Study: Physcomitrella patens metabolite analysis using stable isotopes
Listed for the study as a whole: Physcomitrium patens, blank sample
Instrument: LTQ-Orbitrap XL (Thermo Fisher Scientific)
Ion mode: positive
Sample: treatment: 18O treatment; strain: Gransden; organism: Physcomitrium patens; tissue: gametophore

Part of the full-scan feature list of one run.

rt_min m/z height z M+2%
13.35 163.653 3.6e5 - -
13.35 171.029 1.2e5 - -
13.37 189.123 3.9e5 1 15
13.37 216.033 1.5e5 - -
13.40 267.107 3.8e5 1 12
13.40 321.191 1.9e5 2 -
13.40 307.169 1.2e5 1 -
13.42 568.170 1.5e5 1 24
13.45 172.156 2.0e5 - -
13.45 190.107 1.9e5 1 -
13.45 122.027 1.6e5 - -
13.48 472.148 4.7e5 1 16
13.48 237.087 3.9e5 1 -
13.48 239.091 2.3e5 - -
13.48 217.155 1.3e5 - -
13.53 314.145 6.6e5 1 10
13.53 362.156 5.8e5 1 4
13.53 307.122 1.4e5 - -
13.53 454.138 1.3e5 1 -
13.55 181.073 4.5e5 2 -
13.55 361.139 3.1e5 1 16
13.55 297.118 1.9e5 - -
13.55 135.065 1.4e5 - -
13.55 158.071 1.2e5 - -
13.58 187.135 5.8e5 2 -
13.58 294.599 2.3e5 2 -
13.58 261.145 2.1e5 - -
13.58 517.203 2.0e5 1 71
13.58 232.027 2.0e5 1 -
13.58 188.138 1.9e5 - -
13.58 485.180 1.3e5 1 -
13.60 188.092 7.9e5 1 2
13.60 186.076 3.8e5 1 3
13.60 420.096 2.8e5 1 -
13.60 275.160 1.8e5 - -
13.60 422.100 1.4e5 - -
13.63 551.187 2.8e5 1 65
13.63 179.165 1.5e5 - -
13.63 555.196 1.2e5 1 -
13.65 169.050 2.1e5 - -
